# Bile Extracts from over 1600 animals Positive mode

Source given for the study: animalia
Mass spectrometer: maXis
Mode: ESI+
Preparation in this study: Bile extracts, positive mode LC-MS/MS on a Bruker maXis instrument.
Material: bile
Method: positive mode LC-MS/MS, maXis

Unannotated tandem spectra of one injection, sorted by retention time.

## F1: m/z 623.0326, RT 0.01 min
major (above 20% of base peak): 393.969,455.986,475.993,477.989,540.005,558.018,623.031
minor (below 20%): 331.953,413.976,415.974

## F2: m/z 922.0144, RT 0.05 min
major (above 20% of base peak): 922.013
minor (below 20%): 301.132,302.135,648.136,790.000

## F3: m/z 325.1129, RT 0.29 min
major (above 20% of base peak): 97.030,127.042,153.069,168.054,171.083,228.101,229.106,233.034,251.048
minor (below 20%): 215.029

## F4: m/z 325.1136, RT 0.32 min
major (above 20% of base peak): 152.065,153.068,228.098,229.101,233.037,251.045
minor (below 20%): 109.035,127.044,215.025,251.001

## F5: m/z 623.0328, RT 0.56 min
major (above 20% of base peak): 393.970,475.994,477.989,540.006,558.018,623.031
minor (below 20%): 413.973,415.972,455.987,541.007

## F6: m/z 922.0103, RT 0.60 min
major (above 20% of base peak): 922.015
minor (below 20%): 235.070,302.146,748.180

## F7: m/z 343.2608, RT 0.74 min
major (above 20% of base peak): 327.075
minor (below 20%): 151.112,153.076,215.027,229.071,229.103,233.041,251.052,328.061,328.088

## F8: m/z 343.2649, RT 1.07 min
major (above 20% of base peak): 233.037,327.081
minor (below 20%): 143.095,153.064,159.113,174.132,187.142,229.107,251.050,328.076

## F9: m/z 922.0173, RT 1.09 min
major (above 20% of base peak): 922.012
minor (below 20%): 145.036,271.137,302.140,677.900,790.005,798.690

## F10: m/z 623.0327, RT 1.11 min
major (above 20% of base peak): 393.969,455.989,475.993,477.987,540.005,558.018,623.031
minor (below 20%): 331.952,413.976,415.972

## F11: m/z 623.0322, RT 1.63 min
major (above 20% of base peak): 393.970,455.987,475.993,477.989,540.005,558.018,623.031
minor (below 20%): 331.952,413.977,415.971

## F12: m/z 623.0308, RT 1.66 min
major (above 20% of base peak): 393.969,455.986,475.995,477.988,540.007,558.018,623.032
minor (below 20%): 331.952,413.978,415.971
